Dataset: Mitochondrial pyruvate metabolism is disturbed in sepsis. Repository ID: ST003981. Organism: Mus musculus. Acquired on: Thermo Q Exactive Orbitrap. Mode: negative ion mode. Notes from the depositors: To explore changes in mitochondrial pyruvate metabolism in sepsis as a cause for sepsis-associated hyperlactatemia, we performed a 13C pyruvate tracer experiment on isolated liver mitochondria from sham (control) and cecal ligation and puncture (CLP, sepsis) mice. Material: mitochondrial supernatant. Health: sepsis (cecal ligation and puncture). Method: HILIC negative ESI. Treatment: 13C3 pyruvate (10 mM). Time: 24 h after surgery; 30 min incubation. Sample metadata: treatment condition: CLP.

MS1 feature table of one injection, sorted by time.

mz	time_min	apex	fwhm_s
212.080	31.50	4.1e5	5
469.437	31.51	7.0e5	13
532.388	31.51	4.6e5	18
402.311	31.53	7.1e5	13
369.274	31.54	8.3e5	14
379.331	31.55	3.1e5	22
818.587	31.56	1.8e6	112
338.287	31.57	6.7e5	24
387.293	31.57	4.4e5	16
147.030	31.57	3.7e5	13
319.274	31.57	3.2e5	40
212.070	31.58	5.7e5	90
326.268	31.60	3.1e6	18
430.364	31.60	6.2e5	15
433.319	31.60	4.7e5	27
457.363	31.62	3.4e6	56
386.289	31.62	1.9e6	17
525.427	31.62	3.8e5	22
864.572	31.63	3.6e6	252
540.401	31.63	3.2e5	37
283.238	31.64	1.0e6	17
469.364	31.65	2.8e6	16
414.313	31.65	6.5e5	16
578.490	31.65	6.1e5	30
378.336	31.67	6.4e6	16
425.345	31.67	4.8e5	17
509.359	31.67	3.9e5	22
465.405	31.67	3.4e5	24
267.232	31.68	3.9e5	15
147.030	31.68	3.1e5	7
388.305	31.69	3.3e5	17
424.342	31.70	1.8e6	16
481.400	31.71	1.1e6	16
220.206	31.72	5.0e5	13
354.310	31.72	4.1e5	18
414.332	31.73	6.8e5	13
367.295	31.73	3.3e5	21
470.396	31.74	4.3e5	16
455.384	31.75	7.7e6	15
410.326	31.75	3.2e5	14
431.340	31.75	3.1e5	18
212.080	31.76	4.0e5	14
147.030	31.76	3.3e5	5
413.289	31.77	3.1e5	13
238.217	31.78	7.2e5	18
256.235	31.79	8.3e6	3
695.311	31.79	1.2e6	12
255.222	31.81	3.8e5	17
314.268	31.81	3.7e5	17
483.416	31.83	4.4e5	21
447.343	31.84	4.2e5	16
311.294	31.84	3.2e5	29
651.604	31.86	3.9e5	10
355.294	31.88	4.6e6	14
762.506	31.88	1.9e6	234
413.373	31.88	5.5e5	37
634.578	31.88	5.3e5	10
147.030	31.88	3.6e5	7
511.473	31.89	1.6e6	10
702.596	31.89	3.0e5	13
587.508	31.91	1.3e6	14
1013.791	31.91	3.9e5	13
765.525	31.92	6.3e5	206
213.074	31.92	6.1e5	261
255.243	31.92	4.0e5	14
130.944	31.93	9.0e6	20
255.240	31.93	1.1e6	5
356.298	31.93	9.8e5	14
398.290	31.93	3.4e5	21
255.225	31.94	1.6e6	13
763.509	31.94	1.0e6	187
601.523	31.94	7.1e5	14
315.252	31.94	5.6e5	14
301.237	31.94	4.7e5	14
414.357	31.94	3.0e5	14
701.593	31.94	5.7e5	14
554.490	31.94	3.0e5	62
87.009	31.95	2.2e6	82
147.030	31.95	3.5e5	3
583.352	31.97	4.4e5	248
456.424	31.97	3.7e5	16
486.390	31.98	1.3e6	20
738.506	31.98	1.2e6	189
891.591	31.98	5.6e5	229
1012.788	31.98	5.5e5	14
212.080	31.98	4.8e5	51
440.348	31.99	4.7e5	13
528.438	31.99	4.6e5	81
455.421	32.00	1.3e6	18
511.448	32.00	3.1e5	34
255.227	32.02	1.3e6	7
212.070	32.02	7.1e5	14
803.562	32.02	4.2e5	207
396.310	32.02	3.9e5	20
425.337	32.03	1.4e6	17
890.588	32.03	1.0e6	241
739.510	32.03	5.3e5	159
509.432	32.04	3.6e5	32
434.327	32.04	3.2e5	15
130.944	32.05	8.0e6	59
